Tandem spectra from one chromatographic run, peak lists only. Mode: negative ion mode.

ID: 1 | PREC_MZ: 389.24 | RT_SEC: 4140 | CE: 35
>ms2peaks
166.9799 -> I=38
171.1815 -> I=31
196.1781 -> I=22
200.9619 -> I=45
257.0064 -> I=24
275.0159 -> I=78
277.3281 -> I=93
292.9933 -> I=29
315.3217 -> I=72
321.0757 -> I=27
338.9666 -> I=43
343.3768 -> I=103
344.3584 -> I=172
345.1459 -> I=32
346.0405 -> I=92
347.0860 -> I=45
351.3855 -> I=40
353.7339 -> I=131
357.1878 -> I=38
360.9927 -> I=21
371.3511 -> I=1000
373.4477 -> I=49
//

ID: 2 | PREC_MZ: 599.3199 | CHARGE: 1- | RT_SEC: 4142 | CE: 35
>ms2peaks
222.9958 -> I=101
241.0676 -> I=829
284.1694 -> I=78
315.1951 -> I=952
333.1007 -> I=40
419.4232 -> I=1000
437.3967 -> I=109
457.2309 -> I=44
499.4483 -> I=41
503.2894 -> I=39
525.2451 -> I=57
527.3530 -> I=139
531.3251 -> I=34
545.0438 -> I=39
550.3527 -> I=32
553.2491 -> I=125
563.2720 -> I=53
567.8836 -> I=44
575.1864 -> I=44
577.1464 -> I=33
580.2846 -> I=43
581.2567 -> I=178
//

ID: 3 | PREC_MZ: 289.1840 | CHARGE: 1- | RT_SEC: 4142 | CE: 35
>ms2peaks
271.1949 -> I=1000
271.8030 -> I=14
273.2379 -> I=26
//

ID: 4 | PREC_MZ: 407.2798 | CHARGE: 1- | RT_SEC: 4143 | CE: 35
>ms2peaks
233.2898 -> I=36
251.1711 -> I=85
269.2692 -> I=30
289.2417 -> I=195
293.0397 -> I=42
311.0424 -> I=361
311.8919 -> I=40
327.2076 -> I=227
341.2908 -> I=30
343.3211 -> I=467
344.3607 -> I=108
345.3899 -> I=436
348.9344 -> I=48
353.2725 -> I=127
361.1203 -> I=112
363.1730 -> I=201
371.3510 -> I=184
372.0745 -> I=40
389.2065 -> I=1000
390.1079 -> I=49
390.9955 -> I=36
392.4851 -> I=42
//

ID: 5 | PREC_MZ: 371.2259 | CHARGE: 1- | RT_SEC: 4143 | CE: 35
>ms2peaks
171.9102 -> I=42
190.8953 -> I=20
217.0808 -> I=21
255.0579 -> I=16
281.2622 -> I=14
282.1383 -> I=14
284.1987 -> I=15
291.1472 -> I=13
296.9899 -> I=50
301.0989 -> I=14
303.3301 -> I=23
309.3460 -> I=23
313.3372 -> I=26
317.2083 -> I=34
323.3956 -> I=12
325.2724 -> I=57
327.3665 -> I=41
329.4013 -> I=23
335.1282 -> I=35
336.1488 -> I=39
353.3381 -> I=1000
354.7691 -> I=16
//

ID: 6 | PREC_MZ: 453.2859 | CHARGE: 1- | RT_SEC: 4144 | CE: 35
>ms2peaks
196.0517 -> I=32
200.8105 -> I=103
236.7511 -> I=15
303.0608 -> I=14
325.3183 -> I=57
339.2320 -> I=17
359.0594 -> I=27
362.8892 -> I=19
373.3281 -> I=53
378.2319 -> I=17
378.9589 -> I=44
381.3482 -> I=48
384.8760 -> I=24
394.8028 -> I=20
407.3192 -> I=1000
408.8017 -> I=32
410.2193 -> I=93
415.2592 -> I=92
417.2573 -> I=106
418.1378 -> I=83
435.2088 -> I=41
436.0521 -> I=95
//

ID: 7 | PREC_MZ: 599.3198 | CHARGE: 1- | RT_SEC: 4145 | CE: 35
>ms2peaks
223.0099 -> I=114
240.9911 -> I=718
284.3384 -> I=60
315.1769 -> I=792
333.3253 -> I=135
369.4314 -> I=51
419.3147 -> I=1000
419.9479 -> I=19
428.2949 -> I=22
446.9400 -> I=54
467.1331 -> I=50
471.3280 -> I=22
478.6725 -> I=20
506.4536 -> I=22
551.0413 -> I=27
552.2018 -> I=69
553.3298 -> I=94
553.9632 -> I=34
561.0870 -> I=39
575.9073 -> I=40
581.0527 -> I=104
582.0880 -> I=75
//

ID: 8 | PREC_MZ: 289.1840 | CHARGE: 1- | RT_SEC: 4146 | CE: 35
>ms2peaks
271.2350 -> I=1000
273.1727 -> I=30
//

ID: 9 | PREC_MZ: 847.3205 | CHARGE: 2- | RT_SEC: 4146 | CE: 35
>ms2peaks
536.1112 -> I=193
567.1049 -> I=208
593.8201 -> I=266
599.3100 -> I=210
606.7209 -> I=199
623.7599 -> I=284
624.5911 -> I=156
668.4484 -> I=546
705.1230 -> I=990
724.4077 -> I=213
745.8608 -> I=692
746.5494 -> I=847
760.6718 -> I=265
766.9632 -> I=151
785.8759 -> I=335
786.5771 -> I=437
817.0225 -> I=1000
817.6271 -> I=138
826.5220 -> I=316
934.3706 -> I=396
1095.6318 -> I=333
1096.6401 -> I=146
//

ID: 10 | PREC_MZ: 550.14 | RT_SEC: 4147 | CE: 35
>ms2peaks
193.1202 -> I=51
201.9634 -> I=162
219.9243 -> I=627
239.1048 -> I=97
249.0352 -> I=54
262.1481 -> I=83
285.1126 -> I=126
413.9321 -> I=49
442.0865 -> I=36
454.1454 -> I=700
460.4122 -> I=143
462.3029 -> I=30
477.9978 -> I=56
492.4714 -> I=40
504.1555 -> I=182
506.4606 -> I=35
512.1484 -> I=96
514.1952 -> I=1000
515.0855 -> I=55
531.3868 -> I=95
532.2895 -> I=69
535.5007 -> I=47
//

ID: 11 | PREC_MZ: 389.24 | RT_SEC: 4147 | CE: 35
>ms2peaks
145.1211 -> I=64
158.9576 -> I=83
203.1089 -> I=47
219.1801 -> I=57
228.8373 -> I=128
247.0742 -> I=64
261.2361 -> I=229
277.0172 -> I=67
289.1816 -> I=116
297.2506 -> I=50
305.1912 -> I=108
307.1309 -> I=60
315.1022 -> I=59
327.2380 -> I=89
339.3063 -> I=76
343.0369 -> I=166
345.0303 -> I=67
353.2536 -> I=90
355.3451 -> I=37
357.1511 -> I=81
371.3518 -> I=1000
372.2293 -> I=123
//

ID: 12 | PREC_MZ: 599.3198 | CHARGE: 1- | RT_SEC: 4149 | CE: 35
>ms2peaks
223.0302 -> I=21
241.0100 -> I=341
263.0183 -> I=14
283.3357 -> I=1000
303.9312 -> I=17
315.0721 -> I=544
347.2340 -> I=20
377.2630 -> I=13
388.4030 -> I=20
419.3919 -> I=309
509.5695 -> I=20
514.6961 -> I=20
515.3305 -> I=15
529.9417 -> I=24
553.4147 -> I=25
554.8603 -> I=17
557.4125 -> I=13
563.5347 -> I=36
564.3852 -> I=16
569.7487 -> I=45
581.3745 -> I=27
582.6408 -> I=36
//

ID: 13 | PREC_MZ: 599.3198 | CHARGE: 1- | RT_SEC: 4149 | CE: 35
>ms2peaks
223.0640 -> I=52
241.0566 -> I=659
242.1275 -> I=38
270.2034 -> I=18
284.3410 -> I=503
315.1619 -> I=759
316.0419 -> I=65
324.1250 -> I=32
333.2189 -> I=24
419.2923 -> I=1000
420.3401 -> I=160
426.2055 -> I=20
437.1496 -> I=26
506.0641 -> I=27
510.3494 -> I=29
528.4492 -> I=20
533.9297 -> I=36
540.1256 -> I=20
554.0782 -> I=102
562.4838 -> I=36
564.3494 -> I=67
582.3762 -> I=101
//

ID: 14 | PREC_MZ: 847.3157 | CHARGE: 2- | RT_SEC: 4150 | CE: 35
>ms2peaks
283.2732 -> I=84
547.5447 -> I=160
566.7459 -> I=93
573.2906 -> I=95
599.4393 -> I=359
606.8384 -> I=100
624.0182 -> I=153
637.4743 -> I=102
644.2752 -> I=96
668.4450 -> I=408
704.9303 -> I=271
715.3917 -> I=258
745.9454 -> I=349
760.5792 -> I=142
785.9050 -> I=450
817.0572 -> I=1000
825.7840 -> I=135
892.3633 -> I=96
934.2771 -> I=121
1095.3718 -> I=167
1275.3523 -> I=100
1288.0902 -> I=87
//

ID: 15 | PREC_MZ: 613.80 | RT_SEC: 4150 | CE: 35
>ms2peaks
223.1208 -> I=167
226.8639 -> I=122
248.9719 -> I=293
287.1857 -> I=195
299.2397 -> I=136
332.2211 -> I=123
464.9856 -> I=252
486.4874 -> I=337
513.9473 -> I=568
517.5588 -> I=228
524.3257 -> I=163
529.3687 -> I=193
551.1221 -> I=636
553.0804 -> I=225
566.3084 -> I=326
567.1548 -> I=313
568.0787 -> I=1000
578.3651 -> I=325
582.9440 -> I=344
595.5457 -> I=408
596.5051 -> I=160
603.8276 -> I=223
//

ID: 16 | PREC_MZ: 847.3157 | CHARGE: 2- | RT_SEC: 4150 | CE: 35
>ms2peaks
446.2090 -> I=298
566.9893 -> I=189
572.9867 -> I=340
600.5079 -> I=206
603.9479 -> I=201
623.9310 -> I=187
637.9280 -> I=618
668.4819 -> I=835
684.3416 -> I=158
704.9518 -> I=1000
705.7969 -> I=184
724.5508 -> I=168
745.8654 -> I=485
746.5738 -> I=185
760.3864 -> I=615
786.0215 -> I=203
816.9255 -> I=927
817.8968 -> I=167
826.1813 -> I=393
934.3447 -> I=395
935.2805 -> I=163
1410.4926 -> I=213
//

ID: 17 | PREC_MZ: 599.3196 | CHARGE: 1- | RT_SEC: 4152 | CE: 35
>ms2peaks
223.1513 -> I=84
224.0347 -> I=14
241.1314 -> I=318
283.3120 -> I=1000
284.3375 -> I=161
315.1213 -> I=341
316.1811 -> I=37
419.3848 -> I=414
420.4979 -> I=24
474.8641 -> I=11
525.9266 -> I=18
527.1190 -> I=11
553.6238 -> I=11
555.7783 -> I=29
556.4734 -> I=12
573.5438 -> I=26
581.6051 -> I=16
582.4250 -> I=18
//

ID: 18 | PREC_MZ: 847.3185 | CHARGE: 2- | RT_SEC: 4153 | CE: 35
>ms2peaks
283.3423 -> I=154
566.7224 -> I=122
603.8651 -> I=105
606.8980 -> I=145
624.1303 -> I=169
638.3223 -> I=103
668.6436 -> I=433
705.1013 -> I=435
746.0566 -> I=1000
746.8958 -> I=92
760.3548 -> I=148
778.1967 -> I=149
786.1865 -> I=229
795.3282 -> I=101
817.2060 -> I=446
818.0172 -> I=171
825.8079 -> I=145
826.5786 -> I=239
892.1047 -> I=230
934.3350 -> I=190
935.3752 -> I=217
1095.3079 -> I=155
//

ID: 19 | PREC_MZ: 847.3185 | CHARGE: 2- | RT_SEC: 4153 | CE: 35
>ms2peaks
446.2450 -> I=147
476.2889 -> I=149
525.7431 -> I=158
527.0470 -> I=140
566.9155 -> I=310
637.7357 -> I=183
668.3786 -> I=606
705.3447 -> I=614
715.5278 -> I=275
724.7911 -> I=193
745.9041 -> I=1000
746.5333 -> I=312
760.2882 -> I=308
785.8669 -> I=538
786.5246 -> I=441
816.8680 -> I=650
826.0460 -> I=144
829.4772 -> I=182
934.5609 -> I=364
1249.3490 -> I=143
1257.5375 -> I=141
1276.0587 -> I=179
//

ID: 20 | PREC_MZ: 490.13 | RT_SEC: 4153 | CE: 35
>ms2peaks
145.0414 -> I=10
241.1120 -> I=21
387.8567 -> I=21
394.0883 -> I=41
443.2975 -> I=55
445.2345 -> I=38
446.1667 -> I=11
452.2932 -> I=48
454.2812 -> I=1000
455.5262 -> I=19
465.2907 -> I=42
471.5311 -> I=40
472.6527 -> I=15
473.2565 -> I=27
475.1604 -> I=24
//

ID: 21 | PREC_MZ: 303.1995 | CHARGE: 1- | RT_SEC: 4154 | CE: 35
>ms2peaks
227.1583 -> I=11
241.3000 -> I=10
285.2060 -> I=1000
//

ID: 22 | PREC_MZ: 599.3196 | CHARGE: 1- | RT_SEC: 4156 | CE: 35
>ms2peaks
222.8796 -> I=51
224.1454 -> I=15
241.0214 -> I=216
259.1406 -> I=14
283.3461 -> I=1000
284.3285 -> I=236
315.0936 -> I=410
316.2852 -> I=25
333.2098 -> I=16
419.3389 -> I=421
420.3504 -> I=84
494.2648 -> I=15
503.9857 -> I=22
512.8589 -> I=15
514.2619 -> I=33
528.0976 -> I=54
541.4645 -> I=23
556.0749 -> I=33
558.2029 -> I=38
563.9922 -> I=37
568.8423 -> I=34
582.4368 -> I=57
//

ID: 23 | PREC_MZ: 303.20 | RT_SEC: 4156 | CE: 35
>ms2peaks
241.1490 -> I=10
243.0940 -> I=12
259.2371 -> I=13
285.1911 -> I=1000
287.2331 -> I=30
//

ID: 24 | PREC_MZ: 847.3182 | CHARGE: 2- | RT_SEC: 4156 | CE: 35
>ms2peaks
446.5624 -> I=104
599.2836 -> I=106
607.2453 -> I=166
623.8438 -> I=96
624.5285 -> I=86
668.3991 -> I=288
705.3230 -> I=365
746.0479 -> I=1000
757.0052 -> I=118
760.4078 -> I=219
786.2719 -> I=501
807.0665 -> I=100
816.8889 -> I=666
826.0944 -> I=143
891.2628 -> I=83
934.2460 -> I=322
935.2971 -> I=94
1055.4263 -> I=89
1095.1963 -> I=127
1126.5393 -> I=110
1248.9296 -> I=104
1275.3754 -> I=208
//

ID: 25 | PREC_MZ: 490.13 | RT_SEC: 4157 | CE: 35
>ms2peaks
160.9017 -> I=19
394.2680 -> I=22
395.3684 -> I=14
402.0376 -> I=29
417.1704 -> I=13
443.6663 -> I=50
444.7961 -> I=11
446.2351 -> I=32
452.2133 -> I=47
454.3296 -> I=1000
455.2906 -> I=40
471.2257 -> I=20
472.1052 -> I=24
480.8318 -> I=21
//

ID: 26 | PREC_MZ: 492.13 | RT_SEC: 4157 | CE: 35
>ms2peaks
225.0974 -> I=39
238.0308 -> I=39
280.2384 -> I=44
310.9703 -> I=20
345.4044 -> I=15
360.8907 -> I=14
375.2071 -> I=49
390.3112 -> I=39
391.2974 -> I=28
402.2341 -> I=53
408.1646 -> I=58
424.7768 -> I=56
427.8080 -> I=16
429.3846 -> I=16
444.8225 -> I=41
445.7102 -> I=39
446.3682 -> I=130
447.7437 -> I=97
454.3031 -> I=522
455.4930 -> I=276
456.3694 -> I=1000
474.5306 -> I=79
//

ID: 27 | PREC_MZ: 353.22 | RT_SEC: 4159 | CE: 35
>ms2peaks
153.0848 -> I=11
192.8557 -> I=11
215.1985 -> I=10
243.1861 -> I=24
258.8174 -> I=15
262.8519 -> I=12
283.2723 -> I=16
285.1060 -> I=18
291.2090 -> I=22
295.2082 -> I=12
305.1412 -> I=11
307.0351 -> I=64
309.2167 -> I=65
315.2063 -> I=53
316.0978 -> I=26
317.2055 -> I=68
325.2625 -> I=18
326.2574 -> I=12
335.2942 -> I=1000
336.2720 -> I=31
337.3690 -> I=206
338.2080 -> I=24
//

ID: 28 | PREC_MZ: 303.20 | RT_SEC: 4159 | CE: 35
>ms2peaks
258.9507 -> I=28
285.2224 -> I=1000
287.2283 -> I=29
//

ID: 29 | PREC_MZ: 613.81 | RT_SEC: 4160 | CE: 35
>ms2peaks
227.0917 -> I=141
279.3284 -> I=416
288.9228 -> I=268
338.3597 -> I=253
365.1707 -> I=119
371.4382 -> I=318
452.1985 -> I=89
455.1916 -> I=207
491.0652 -> I=678
501.1790 -> I=113
502.5529 -> I=206
514.1165 -> I=124
517.6236 -> I=370
522.9706 -> I=394
533.5518 -> I=131
541.6554 -> I=100
553.5706 -> I=296
567.3455 -> I=767
568.1153 -> I=342
569.4549 -> I=236
578.1796 -> I=371
595.4172 -> I=1000
//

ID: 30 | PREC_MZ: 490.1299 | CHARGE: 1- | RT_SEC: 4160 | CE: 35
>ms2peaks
333.9329 -> I=14
384.9937 -> I=12
413.9621 -> I=12
418.1977 -> I=12
419.9256 -> I=19
427.0077 -> I=20
443.9322 -> I=66
446.1297 -> I=10
452.4773 -> I=25
453.1544 -> I=47
454.2668 -> I=1000
455.7282 -> I=72
461.1042 -> I=24
471.3184 -> I=11
472.1192 -> I=49
//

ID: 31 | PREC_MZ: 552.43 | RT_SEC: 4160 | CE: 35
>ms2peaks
168.8312 -> I=129
221.8035 -> I=778
281.8192 -> I=336
285.7502 -> I=97
378.1088 -> I=120
453.9385 -> I=155
456.1620 -> I=1000
465.0392 -> I=241
480.2928 -> I=156
481.4194 -> I=132
492.7831 -> I=136
494.0322 -> I=96
496.5786 -> I=152
498.4749 -> I=190
505.7834 -> I=240
508.4373 -> I=107
514.1530 -> I=638
515.4009 -> I=107
516.1904 -> I=944
517.2567 -> I=98
534.0007 -> I=154
535.4999 -> I=105
//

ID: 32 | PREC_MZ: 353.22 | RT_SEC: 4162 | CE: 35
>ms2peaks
203.1056 -> I=16
235.2597 -> I=14
237.1456 -> I=15
241.1501 -> I=16
259.2336 -> I=90
271.2957 -> I=12
274.0379 -> I=14
291.2522 -> I=15
308.9948 -> I=60
316.0707 -> I=76
317.1044 -> I=39
318.0734 -> I=13
319.2708 -> I=20
321.2846 -> I=20
335.2685 -> I=1000
337.1658 -> I=130
//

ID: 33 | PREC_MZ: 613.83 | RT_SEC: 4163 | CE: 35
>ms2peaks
216.9729 -> I=122
235.0563 -> I=427
263.9507 -> I=321
412.1082 -> I=322
415.4890 -> I=153
431.0990 -> I=84
456.5573 -> I=280
500.0517 -> I=153
509.0959 -> I=511
518.4572 -> I=191
523.1225 -> I=450
541.1144 -> I=320
541.7675 -> I=122
553.3216 -> I=132
553.9715 -> I=115
567.3847 -> I=1000
568.0731 -> I=526
569.6495 -> I=139
576.1774 -> I=183
577.1160 -> I=161
578.4317 -> I=130
595.3621 -> I=509
//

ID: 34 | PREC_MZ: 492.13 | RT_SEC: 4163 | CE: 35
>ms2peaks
279.9460 -> I=13
286.8371 -> I=12
386.2536 -> I=11
399.4755 -> I=49
401.9835 -> I=23
407.7249 -> I=13
408.8119 -> I=16
430.1832 -> I=18
434.0195 -> I=13
445.3768 -> I=75
446.1978 -> I=41
446.9832 -> I=35
454.1490 -> I=450
455.3144 -> I=265
456.3382 -> I=1000
457.4667 -> I=16
462.2645 -> I=33
464.5227 -> I=14
473.0884 -> I=70
474.9571 -> I=40
476.9095 -> I=73
482.1116 -> I=11
//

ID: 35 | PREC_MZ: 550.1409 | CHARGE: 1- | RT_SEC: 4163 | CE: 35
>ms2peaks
201.8806 -> I=106
206.1544 -> I=71
217.9657 -> I=34
219.9247 -> I=708
299.0457 -> I=52
307.0623 -> I=37
342.1475 -> I=41
353.4048 -> I=37
405.0745 -> I=77
411.3476 -> I=42
428.1909 -> I=81
451.8894 -> I=45
454.2133 -> I=545
460.1741 -> I=143
482.9558 -> I=52
503.7204 -> I=163
505.0781 -> I=173
513.2843 -> I=32
514.2560 -> I=1000
527.9717 -> I=64
532.1735 -> I=243
532.8049 -> I=85
//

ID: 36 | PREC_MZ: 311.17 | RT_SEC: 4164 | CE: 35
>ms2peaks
119.0702 -> I=21
169.1820 -> I=39
170.0900 -> I=83
182.9897 -> I=703
184.0686 -> I=127
185.1032 -> I=23
198.2085 -> I=87
212.1053 -> I=35
213.0805 -> I=27
225.1887 -> I=42
247.1233 -> I=44
254.2892 -> I=21
263.1297 -> I=83
265.1957 -> I=53
266.0969 -> I=38
267.3312 -> I=239
268.2029 -> I=24
269.2133 -> I=61
274.9650 -> I=88
293.1724 -> I=1000
293.9615 -> I=41
295.2249 -> I=63
//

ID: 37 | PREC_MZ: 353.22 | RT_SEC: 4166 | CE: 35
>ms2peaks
200.9854 -> I=11
239.2939 -> I=12
251.2009 -> I=15
259.2958 -> I=33
269.2301 -> I=46
281.1072 -> I=17
283.2361 -> I=12
285.3064 -> I=23
307.1648 -> I=47
309.3255 -> I=80
310.2258 -> I=12
311.0956 -> I=11
335.3183 -> I=1000
336.2181 -> I=39
337.3256 -> I=120
338.0544 -> I=14
339.2705 -> I=10
//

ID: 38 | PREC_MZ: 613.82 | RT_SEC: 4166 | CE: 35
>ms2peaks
288.1202 -> I=162
362.3379 -> I=129
413.4305 -> I=421
425.4826 -> I=85
455.3843 -> I=153
516.0717 -> I=304
517.2402 -> I=459
519.1314 -> I=264
519.7590 -> I=316
525.4266 -> I=367
529.3512 -> I=214
534.1461 -> I=602
552.3864 -> I=351
555.8081 -> I=535
556.5245 -> I=462
567.0903 -> I=1000
567.9402 -> I=264
568.8828 -> I=409
570.4445 -> I=188
578.4490 -> I=436
595.1864 -> I=631
596.9792 -> I=418
//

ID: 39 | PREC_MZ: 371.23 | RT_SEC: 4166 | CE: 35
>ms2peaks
187.0775 -> I=23
225.1498 -> I=12
229.2690 -> I=14
269.1971 -> I=11
277.3327 -> I=14
299.3251 -> I=11
307.1928 -> I=15
311.1927 -> I=17
312.0748 -> I=14
313.1381 -> I=38
323.2806 -> I=11
325.3584 -> I=22
327.2541 -> I=19
329.1898 -> I=19
330.1212 -> I=13
335.3465 -> I=72
336.2448 -> I=33
337.2050 -> I=21
343.6707 -> I=30
353.2464 -> I=1000
354.1274 -> I=12
355.1395 -> I=19
//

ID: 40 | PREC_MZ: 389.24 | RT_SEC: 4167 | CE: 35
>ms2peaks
172.9817 -> I=53
201.2311 -> I=52
204.9824 -> I=114
215.2183 -> I=50
219.0296 -> I=153
243.2223 -> I=172
247.2078 -> I=79
285.0653 -> I=210
293.0204 -> I=41
295.3594 -> I=83
303.1871 -> I=121
304.3153 -> I=73
306.1404 -> I=104
321.2473 -> I=96
337.0970 -> I=73
339.4202 -> I=104
343.1434 -> I=333
345.1494 -> I=374
346.0661 -> I=44
346.9473 -> I=44
353.1924 -> I=171
371.3469 -> I=1000
//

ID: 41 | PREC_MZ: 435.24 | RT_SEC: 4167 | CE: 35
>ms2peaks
217.0990 -> I=225
266.0331 -> I=138
275.0292 -> I=90
280.2819 -> I=186
320.9524 -> I=175
323.1912 -> I=166
327.0109 -> I=74
343.3990 -> I=74
362.3221 -> I=346
363.3552 -> I=90
371.1866 -> I=201
373.7523 -> I=166
377.2591 -> I=493
381.2441 -> I=165
399.1455 -> I=509
400.1496 -> I=1000
400.7639 -> I=134
406.4923 -> I=912
407.4441 -> I=144
414.9237 -> I=101
417.3238 -> I=458
418.1059 -> I=101
//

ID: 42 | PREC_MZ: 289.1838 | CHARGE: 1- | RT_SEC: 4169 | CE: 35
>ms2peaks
271.2215 -> I=1000
273.2749 -> I=18
//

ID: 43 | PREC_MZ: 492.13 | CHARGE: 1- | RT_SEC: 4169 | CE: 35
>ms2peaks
306.9554 -> I=28
316.2469 -> I=14
363.0344 -> I=14
384.3984 -> I=16
402.1537 -> I=14
407.2211 -> I=32
415.3211 -> I=14
420.2393 -> I=32
428.1288 -> I=11
429.5002 -> I=34
433.2142 -> I=11
445.3452 -> I=190
446.2126 -> I=83
447.7067 -> I=22
454.2477 -> I=235
455.4007 -> I=116
456.2083 -> I=1000
457.3073 -> I=19
473.1279 -> I=92
474.0786 -> I=47
474.7544 -> I=39
484.5421 -> I=16
//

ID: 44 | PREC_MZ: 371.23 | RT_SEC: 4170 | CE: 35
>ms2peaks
120.9671 -> I=13
187.1808 -> I=13
198.9962 -> I=35
213.1981 -> I=13
257.0848 -> I=12
277.0940 -> I=30
285.1156 -> I=13
292.3244 -> I=41
299.1954 -> I=36
309.3828 -> I=22
310.2944 -> I=53
311.3521 -> I=55
312.8958 -> I=24
325.1298 -> I=95
326.0353 -> I=15
327.3169 -> I=88
335.2785 -> I=47
336.0677 -> I=30
348.9303 -> I=19
353.3402 -> I=1000
354.2609 -> I=41
355.3185 -> I=44
//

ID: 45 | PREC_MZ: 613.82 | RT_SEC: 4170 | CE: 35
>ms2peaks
229.1081 -> I=532
291.2742 -> I=460
310.9985 -> I=296
389.2766 -> I=184
451.3859 -> I=218
466.6517 -> I=284
497.1817 -> I=225
502.3178 -> I=236
519.2090 -> I=307
521.8198 -> I=693
528.2729 -> I=250
533.3591 -> I=267
552.1486 -> I=191
554.2111 -> I=199
565.3274 -> I=287
568.0922 -> I=534
570.5351 -> I=689
575.7211 -> I=247
590.3953 -> I=408
595.2321 -> I=1000
595.9503 -> I=291
599.8510 -> I=957
//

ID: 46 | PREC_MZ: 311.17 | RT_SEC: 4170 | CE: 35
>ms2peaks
146.9970 -> I=47
148.8581 -> I=71
153.0910 -> I=57
181.1842 -> I=49
183.0650 -> I=898
184.0082 -> I=397
196.9172 -> I=151
211.0567 -> I=51
211.9110 -> I=54
243.1422 -> I=45
247.1915 -> I=193
251.1873 -> I=47
253.1271 -> I=72
263.1239 -> I=129
264.9174 -> I=181
267.2811 -> I=260
273.9586 -> I=82
275.0223 -> I=87
291.2560 -> I=46
293.1699 -> I=1000
295.2958 -> I=190
296.0184 -> I=44
//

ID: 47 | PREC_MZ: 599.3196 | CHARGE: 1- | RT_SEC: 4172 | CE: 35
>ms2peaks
223.0076 -> I=46
241.0808 -> I=265
283.3444 -> I=1000
284.3552 -> I=24
306.0928 -> I=22
315.1161 -> I=253
342.0777 -> I=14
419.2327 -> I=517
424.2349 -> I=19
434.8619 -> I=12
471.2072 -> I=14
503.1982 -> I=34
515.1680 -> I=27
531.2525 -> I=34
536.1931 -> I=14
538.0405 -> I=17
553.3427 -> I=35
555.3219 -> I=52
556.2341 -> I=22
581.3437 -> I=53
582.4283 -> I=12
589.3904 -> I=23
//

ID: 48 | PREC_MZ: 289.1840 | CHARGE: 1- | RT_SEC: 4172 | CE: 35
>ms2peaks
271.2574 -> I=1000
273.1386 -> I=17
//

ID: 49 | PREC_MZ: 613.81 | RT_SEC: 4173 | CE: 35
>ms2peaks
228.9530 -> I=240
255.1252 -> I=398
325.3618 -> I=317
406.3404 -> I=481
434.4605 -> I=735
486.4490 -> I=578
517.5261 -> I=256
525.2835 -> I=218
528.9306 -> I=505
529.6860 -> I=1000
530.3287 -> I=291
537.3433 -> I=218
550.5540 -> I=450
553.4961 -> I=165
566.9009 -> I=135
567.7960 -> I=255
570.3354 -> I=466
575.2822 -> I=173
584.3907 -> I=277
585.5347 -> I=596
594.7149 -> I=323
595.4626 -> I=576
//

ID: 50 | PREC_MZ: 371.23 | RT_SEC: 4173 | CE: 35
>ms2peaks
185.0424 -> I=14
214.9720 -> I=32
223.1877 -> I=32
229.1890 -> I=17
258.2030 -> I=20
259.1795 -> I=30
271.2858 -> I=28
281.0555 -> I=14
297.1667 -> I=24
299.1516 -> I=31
301.3443 -> I=15
303.0099 -> I=20
325.0489 -> I=24
326.7466 -> I=44
335.3496 -> I=68
336.1630 -> I=18
337.2469 -> I=20
339.0275 -> I=14
341.0742 -> I=22
353.2075 -> I=1000
354.6844 -> I=20
355.3900 -> I=42
//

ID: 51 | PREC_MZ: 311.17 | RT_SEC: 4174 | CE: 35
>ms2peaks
169.9409 -> I=19
183.0230 -> I=906
184.0989 -> I=186
185.0312 -> I=35
186.9870 -> I=27
197.0880 -> I=123
199.0021 -> I=36
207.2199 -> I=20
212.1003 -> I=22
227.2851 -> I=22
239.2484 -> I=61
240.1338 -> I=66
243.2299 -> I=35
249.0325 -> I=90
251.2379 -> I=28
263.2341 -> I=60
264.9554 -> I=22
271.1104 -> I=27
272.7987 -> I=37
274.9325 -> I=57
293.1273 -> I=1000
295.2795 -> I=39
//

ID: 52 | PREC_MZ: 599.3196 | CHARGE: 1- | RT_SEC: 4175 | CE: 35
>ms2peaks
205.0205 -> I=13
223.0610 -> I=27
241.1199 -> I=311
283.3463 -> I=1000
315.0845 -> I=406
333.2216 -> I=33
411.3309 -> I=29
419.3774 -> I=542
424.3615 -> I=11
454.4682 -> I=21
461.9455 -> I=16
468.2977 -> I=16
501.2392 -> I=29
507.1251 -> I=15
511.0582 -> I=14
524.2993 -> I=18
553.2274 -> I=17
553.8277 -> I=17
557.4878 -> I=12
563.3131 -> I=16
572.8284 -> I=11
581.2277 -> I=65
//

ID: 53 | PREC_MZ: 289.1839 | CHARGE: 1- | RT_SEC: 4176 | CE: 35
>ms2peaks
271.2059 -> I=1000
273.2220 -> I=17
//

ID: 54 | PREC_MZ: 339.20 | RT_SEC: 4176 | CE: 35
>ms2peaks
138.9109 -> I=22
139.8906 -> I=19
183.0093 -> I=188
183.9125 -> I=22
197.2010 -> I=94
225.0779 -> I=35
226.0605 -> I=13
235.1461 -> I=14
245.1827 -> I=24
247.0955 -> I=22
251.0346 -> I=17
262.9972 -> I=14
265.2413 -> I=13
271.2499 -> I=20
277.0937 -> I=35
295.1104 -> I=121
300.9743 -> I=19
303.1974 -> I=116
312.1571 -> I=14
321.2314 -> I=1000
321.9971 -> I=42
323.2866 -> I=64
//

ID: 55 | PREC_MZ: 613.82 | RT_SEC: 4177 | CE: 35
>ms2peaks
258.9758 -> I=154
286.1177 -> I=200
315.1550 -> I=125
400.8440 -> I=266
439.0634 -> I=249
445.1403 -> I=133
472.2933 -> I=657
477.1588 -> I=581
500.0976 -> I=428
513.6061 -> I=641
517.1904 -> I=589
523.0550 -> I=175
530.0681 -> I=333
540.2047 -> I=740
554.6818 -> I=251
555.6761 -> I=846
556.7657 -> I=116
567.7631 -> I=1000
569.2863 -> I=631
578.1008 -> I=721
590.2532 -> I=134
594.6371 -> I=715
//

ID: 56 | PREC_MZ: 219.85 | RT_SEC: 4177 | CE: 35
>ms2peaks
162.2097 -> I=43
163.0214 -> I=67
173.0498 -> I=828
174.9745 -> I=192
175.9549 -> I=48
191.0606 -> I=249
192.1827 -> I=31
201.1129 -> I=599
201.9697 -> I=1000
204.9222 -> I=305
//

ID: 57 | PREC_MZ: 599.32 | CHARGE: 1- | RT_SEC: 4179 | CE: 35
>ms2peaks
241.0385 -> I=212
283.2570 -> I=1000
315.0497 -> I=240
419.3712 -> I=461
447.8568 -> I=13
472.1987 -> I=10
495.4356 -> I=14
524.9300 -> I=15
553.0742 -> I=71
555.3752 -> I=16
556.4559 -> I=24
563.1389 -> I=23
570.7747 -> I=31
575.3751 -> I=68
581.6192 -> I=13
582.2381 -> I=17
//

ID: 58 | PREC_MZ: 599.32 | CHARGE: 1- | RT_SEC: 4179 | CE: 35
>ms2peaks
223.2116 -> I=54
241.0634 -> I=334
283.3322 -> I=1000
284.3300 -> I=260
315.1205 -> I=592
333.4130 -> I=15
396.2939 -> I=27
419.3201 -> I=559
420.4561 -> I=111
426.2576 -> I=25
486.2380 -> I=15
518.7505 -> I=15
523.7203 -> I=21
529.0352 -> I=43
554.1525 -> I=52
557.0618 -> I=10
564.1431 -> I=120
572.4420 -> I=22
573.1810 -> I=21
581.8256 -> I=50
582.4382 -> I=52
//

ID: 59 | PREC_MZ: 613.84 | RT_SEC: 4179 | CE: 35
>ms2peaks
221.9089 -> I=212
222.8174 -> I=120
255.0632 -> I=119
295.2625 -> I=218
297.0620 -> I=241
316.9176 -> I=151
375.1900 -> I=238
473.3722 -> I=112
474.7411 -> I=303
516.1633 -> I=171
522.9694 -> I=692
566.4591 -> I=208
567.3682 -> I=1000
568.2627 -> I=127
569.3149 -> I=208
575.7667 -> I=164
577.1954 -> I=406
578.3300 -> I=190
595.1694 -> I=261
595.9340 -> I=209
598.9802 -> I=115
604.3951 -> I=264
//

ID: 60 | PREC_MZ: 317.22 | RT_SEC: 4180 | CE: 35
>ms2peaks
211.0091 -> I=20
236.1285 -> I=10
255.2842 -> I=16
271.0229 -> I=63
273.0541 -> I=23
282.2271 -> I=12
289.2329 -> I=23
299.2117 -> I=1000
301.2986 -> I=15
302.0530 -> I=11
//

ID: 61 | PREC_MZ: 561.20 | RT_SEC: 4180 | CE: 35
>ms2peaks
236.7693 -> I=160
258.9973 -> I=145
260.9942 -> I=368
274.1754 -> I=136
290.8997 -> I=220
319.2778 -> I=122
323.3693 -> I=239
421.3727 -> I=295
431.0364 -> I=300
441.7327 -> I=194
452.9694 -> I=281
474.1392 -> I=197
488.6660 -> I=177
494.6905 -> I=253
500.3148 -> I=117
505.1761 -> I=132
507.3808 -> I=215
511.4783 -> I=145
514.9423 -> I=1000
515.7498 -> I=138
543.1270 -> I=196
543.9957 -> I=147
//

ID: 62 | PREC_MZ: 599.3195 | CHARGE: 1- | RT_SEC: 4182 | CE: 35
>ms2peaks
223.1813 -> I=94
241.0856 -> I=712
242.1884 -> I=166
284.3004 -> I=526
303.2992 -> I=39
315.1634 -> I=989
316.3346 -> I=208
325.3903 -> I=35
391.1331 -> I=63
419.3954 -> I=1000
420.3928 -> I=195
440.2385 -> I=42
481.1335 -> I=100
497.5403 -> I=43
504.3024 -> I=33
527.8570 -> I=100
547.0135 -> I=96
554.2808 -> I=64
562.1187 -> I=65
564.3239 -> I=172
582.1058 -> I=237
592.2823 -> I=55
//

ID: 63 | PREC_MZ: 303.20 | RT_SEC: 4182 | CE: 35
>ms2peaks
267.1482 -> I=20
285.2181 -> I=1000
286.9230 -> I=13
//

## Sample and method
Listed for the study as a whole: food metagenome, blank sample
Mass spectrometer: LTQ-FT (Thermo Fisher Scientific)
Run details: organism: food metagenome; food: Yogurt
Title: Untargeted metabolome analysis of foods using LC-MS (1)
